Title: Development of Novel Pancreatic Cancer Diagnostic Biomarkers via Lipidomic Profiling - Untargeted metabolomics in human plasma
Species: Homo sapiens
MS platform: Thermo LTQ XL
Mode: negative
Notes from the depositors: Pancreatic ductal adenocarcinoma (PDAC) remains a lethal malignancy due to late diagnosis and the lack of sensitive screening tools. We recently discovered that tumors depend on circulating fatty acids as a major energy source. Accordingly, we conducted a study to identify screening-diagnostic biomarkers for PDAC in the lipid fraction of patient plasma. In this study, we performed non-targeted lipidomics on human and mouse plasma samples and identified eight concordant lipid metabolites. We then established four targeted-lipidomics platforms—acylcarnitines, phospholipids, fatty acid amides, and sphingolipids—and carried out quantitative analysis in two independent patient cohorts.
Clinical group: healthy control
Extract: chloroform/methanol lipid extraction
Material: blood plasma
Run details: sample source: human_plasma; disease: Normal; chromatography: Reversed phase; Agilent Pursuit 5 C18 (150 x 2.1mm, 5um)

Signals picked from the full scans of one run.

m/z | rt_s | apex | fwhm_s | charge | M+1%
453.3 | 165 | 2.2e5 | 5 | - | -
443.3 | 165 | 1.4e5 | 5 | - | -
170.9 | 165 | 1.4e5 | 51 | - | -
213.0 | 165 | 1.3e5 | 72 | - | -
173.0 | 165 | 1.2e5 | 28 | - | -
160.9 | 165 | 7.0e4 | 19 | - | -
265.1 | 169 | 1.8e5 | 10 | - | -
233.1 | 171 | 1.5e5 | 5 | - | -
233.2 | 174 | 1.6e5 | 5 | - | -
141.0 | 176 | 5.3e4 | 5 | - | -
175.0 | 178 | 1.9e5 | 62 | - | -
169.0 | 178 | 6.1e4 | 24 | - | -
238.9 | 179 | 1.2e5 | 33 | - | -
215.2 | 179 | 7.2e4 | 6 | - | -
321.2 | 185 | 1.0e5 | 6 | - | -
311.2 | 186 | 1.3e5 | 13 | - | -
242.9 | 186 | 7.7e4 | 27 | - | -
239.1 | 187 | 1.1e5 | 6 | - | -
173.1 | 190 | 5.7e4 | 7 | - | -
391.3 | 197 | 6.0e6 | 6 | 1 | 25
427.3 | 197 | 1.5e6 | 6 | 1 | 25
429.3 | 197 | 5.1e5 | 6 | 1 | 23
91.0 | 197 | 3.1e5 | 6 | - | -
459.3 | 197 | 3.1e5 | 7 | - | -
449.3 | 197 | 2.5e5 | 8 | - | -
454.3 | 197 | 1.4e5 | 3 | - | -
437.3 | 201 | 5.5e5 | 10 | 1 | 25
325.2 | 201 | 1.5e5 | 10 | - | -
293.2 | 202 | 1.5e5 | 7 | - | -
241.2 | 204 | 1.5e5 | 6 | - | -
250.1 | 205 | 9.7e5 | 5 | 1 | 15
164.9 | 208 | 4.5e4 | 4 | - | -
323.2 | 212 | 5.2e5 | 6 | - | -
313.1 | 212 | 2.5e5 | 6 | - | -
277.2 | 212 | 1.4e5 | 6 | - | -
315.1 | 212 | 9.4e4 | 5 | - | -
113.0 | 213 | 1.3e6 | 82 | - | -
181.0 | 213 | 3.3e5 | 29 | - | -
339.2 | 213 | 2.4e5 | 6 | - | -
297.2 | 213 | 2.3e5 | 7 | - | -
249.0 | 213 | 2.2e5 | 29 | - | -
238.9 | 213 | 1.3e5 | 22 | - | -
105.0 | 213 | 1.2e5 | 25 | - | -
170.9 | 213 | 1.2e5 | 21 | - | -
316.9 | 213 | 8.9e4 | 22 | - | -
242.9 | 213 | 8.0e4 | 17 | - | -
267.2 | 213 | 7.5e4 | 2 | - | -
91.0 | 220 | 2.6e5 | 5 | - | -
243.2 | 220 | 1.2e5 | 7 | - | -
257.2 | 220 | 9.5e4 | 26 | - | -
173.1 | 220 | 9.4e4 | 49 | - | -
169.0 | 220 | 6.3e4 | 23 | - | -
187.1 | 220 | 5.7e4 | 14 | - | -
449.3 | 221 | 1.3e5 | 6 | - | -
512.3 | 222 | 1.8e5 | 5 | - | -
586.3 | 224 | 1.6e5 | 5 | - | -
562.3 | 224 | 9.3e4 | 4 | - | -
321.2 | 227 | 5.8e4 | 3 | - | -
473.3 | 229 | 1.3e6 | 5 | 1 | 29
538.3 | 230 | 4.6e5 | 5 | 1 | 28
378.2 | 230 | 1.4e5 | 5 | - | -
528.3 | 230 | 6.9e4 | 2 | - | -
269.2 | 232 | 7.0e4 | 5 | - | -
243.2 | 233 | 5.8e4 | 10 | - | -
554.3 | 234 | 5.7e4 | 3 | - | -
249.1 | 235 | 1.8e5 | 4 | - | -
299.3 | 236 | 1.1e5 | 16 | - | -
285.2 | 236 | 7.6e4 | 33 | - | -
187.1 | 236 | 4.3e4 | 3 | - | -
612.3 | 237 | 2.0e5 | 4 | 1 | 33
588.3 | 237 | 4.6e5 | 5 | 1 | 31
524.3 | 237 | 3.6e5 | 5 | 1 | 29
500.3 | 240 | 3.4e5 | 5 | 1 | 26
564.3 | 240 | 2.0e6 | 5 | 1 | 30
295.2 | 240 | 7.7e4 | 4 | - | -
476.3 | 242 | 4.9e5 | 5 | 1 | 25
554.3 | 242 | 1.0e5 | 6 | - | -
632.3 | 242 | 5.2e4 | 3 | - | -
145.1 | 244 | 4.0e4 | 9 | - | -
333.2 | 245 | 1.3e5 | 4 | - | -
379.2 | 246 | 4.3e5 | 4 | 1 | 17
369.2 | 246 | 8.1e4 | 4 | - | -
608.3 | 246 | 7.9e4 | 9 | - | -
257.2 | 247 | 5.5e4 | 4 | - | -
181.0 | 248 | 9.7e4 | 7 | - | -
103.0 | 248 | 8.6e4 | 5 | - | -
249.0 | 248 | 7.3e4 | 6 | - | -
169.0 | 248 | 4.0e4 | 7 | - | -
187.1 | 249 | 3.9e4 | 3 | - | -
159.1 | 249 | 3.7e4 | 4 | - | -
590.3 | 249 | 9.8e4 | 3 | - | -
566.3 | 250 | 1.4e5 | 4 | - | -
480.3 | 252 | 4.1e4 | 5 | - | -
540.3 | 253 | 3.6e6 | 7 | 1 | 27
155.0 | 254 | 2.9e4 | 4 | - | -
452.3 | 255 | 3.5e5 | 5 | 1 | 23
530.3 | 255 | 1.4e5 | 8 | - | -
339.2 | 256 | 1.0e5 | 4 | - | -
566.3 | 258 | 1.7e6 | 5 | 1 | 29
297.2 | 258 | 1.8e5 | 5 | - | -
556.3 | 258 | 9.3e4 | 5 | - | -
478.3 | 259 | 2.3e5 | 5 | - | -
634.3 | 260 | 6.2e4 | 5 | - | -
187.1 | 260 | 4.0e4 | 5 | - | -
301.2 | 261 | 3.3e5 | 4 | 1 | 22
313.2 | 261 | 1.2e5 | 5 | - | -
271.2 | 262 | 1.1e6 | 4 | 1 | 16
277.2 | 263 | 2.7e5 | 5 | 1 | 20
91.0 | 263 | 6.4e4 | 7 | - | -
436.3 | 265 | 1.5e5 | 4 | - | -
524.3 | 265 | 1.5e5 | 5 | - | -
465.3 | 265 | 1.2e5 | 8 | - | -
173.1 | 266 | 7.6e4 | 4 | - | -
187.1 | 266 | 4.2e4 | 3 | - | -
554.3 | 267 | 1.0e5 | 5 | - | -
297.2 | 268 | 9.6e4 | 6 | - | -
360.3 | 268 | 9.1e4 | 3 | - | -
103.0 | 269 | 1.4e5 | 12 | - | -
175.0 | 269 | 5.2e4 | 6 | - | -
238.9 | 269 | 5.0e4 | 6 | - | -
113.0 | 269 | 1.0e6 | 12 | - | -
181.0 | 269 | 2.2e5 | 12 | - | -
249.0 | 269 | 2.2e5 | 11 | - | -
316.9 | 269 | 9.0e4 | 8 | - | -
344.0 | 269 | 6.1e4 | 9 | - | -
253.2 | 270 | 1.6e5 | 4 | - | -
526.3 | 270 | 7.8e4 | 4 | - | -
479.4 | 271 | 1.3e5 | 8 | - | -
365.2 | 272 | 1.5e5 | 4 | - | -
735.6 | 272 | 7.3e4 | 7 | - | -
327.2 | 272 | 2.3e6 | 5 | 1 | 24
363.2 | 272 | 4.8e5 | 4 | 1 | 24
395.2 | 272 | 2.1e5 | 5 | - | -
283.2 | 272 | 1.4e5 | 4 | - | -
568.4 | 274 | 2.0e5 | 4 | - | -
659.5 | 274 | 1.4e5 | 7 | 1 | 40
669.6 | 274 | 5.2e4 | 2 | - | -
371.2 | 276 | 8.1e4 | 3 | - | -
303.2 | 277 | 7.4e5 | 5 | 1 | 24
339.2 | 277 | 1.3e5 | 2 | - | -
349.3 | 278 | 8.2e5 | 3 | 1 | 19
465.3 | 278 | 6.8e5 | 5 | 1 | 28
359.3 | 278 | 4.0e5 | 4 | - | -
493.4 | 278 | 1.2e5 | 3 | - | -
396.2 | 279 | 1.6e5 | 4 | - | -
313.3 | 279 | 1.5e5 | 6 | - | -
315.2 | 279 | 1.5e5 | 2 | - | -
445.3 | 279 | 1.5e5 | 4 | - | -
299.3 | 280 | 2.2e5 | 4 | - | -
279.2 | 280 | 2.2e6 | 4 | 1 | 20
325.2 | 280 | 2.5e5 | 3 | - | -
341.3 | 280 | 1.6e5 | 6 | - | -
327.3 | 280 | 1.6e5 | 6 | - | -
363.2 | 281 | 2.3e5 | 4 | - | -
467.4 | 281 | 1.0e5 | 4 | - | -
480.3 | 282 | 4.8e5 | 4 | 1 | 24
329.2 | 282 | 3.8e5 | 3 | - | -
568.4 | 282 | 1.3e6 | 5 | 1 | 27
744.4 | 282 | 9.9e4 | 3 | - | -
145.1 | 285 | 3.9e4 | 5 | - | -
187.1 | 285 | 5.7e4 | 7 | - | -
103.0 | 287 | 1.1e5 | 10 | - | -
173.1 | 287 | 9.0e4 | 9 | - | -
213.0 | 287 | 5.4e4 | 8 | - | -
169.0 | 287 | 4.0e4 | 6 | - | -
329.2 | 288 | 1.5e5 | 5 | - | -
479.3 | 290 | 8.8e4 | 5 | - | -
299.3 | 291 | 2.2e5 | 6 | 1 | 19
238.9 | 291 | 4.9e4 | 6 | - | -
464.3 | 293 | 1.0e5 | 4 | - | -
441.4 | 294 | 2.1e5 | 4 | - | -
249.0 | 294 | 3.0e5 | 21 | - | -
305.2 | 294 | 2.0e5 | 4 | - | -
297.2 | 294 | 1.0e5 | 4 | - | -
255.2 | 295 | 1.0e6 | 3 | 1 | 16
301.2 | 295 | 2.5e5 | 3 | - | -
355.3 | 295 | 1.9e5 | 11 | - | -
316.9 | 295 | 1.4e5 | 15 | - | -
447.3 | 295 | 9.6e4 | 6 | - | -
313.3 | 295 | 8.9e4 | 5 | - | -
325.3 | 295 | 7.3e4 | 2 | - | -
113.0 | 297 | 1.4e6 | 12 | - | -
281.2 | 299 | 5.9e6 | 4 | 1 | 18
327.3 | 299 | 9.9e5 | 4 | 1 | 19
331.3 | 299 | 4.4e5 | 3 | - | -
493.3 | 299 | 3.8e5 | 8 | 1 | 31
563.5 | 299 | 3.5e5 | 3 | - | -
369.3 | 299 | 1.6e5 | 12 | - | -
365.2 | 299 | 1.2e5 | 2 | - | -
344.0 | 299 | 1.0e5 | 12 | - | -
409.4 | 299 | 9.0e4 | 3 | - | -
341.3 | 300 | 2.0e5 | 12 | - | -
425.4 | 300 | 2.0e5 | 5 | - | -
383.4 | 300 | 9.6e4 | 13 | - | -
397.4 | 301 | 4.2e5 | 4 | - | -
181.0 | 301 | 3.2e5 | 22 | - | -
297.2 | 301 | 1.4e5 | 3 | - | -
344.3 | 301 | 1.4e5 | 3 | - | -
317.2 | 302 | 1.7e5 | 6 | - | -
393.3 | 303 | 2.5e5 | 4 | - | -
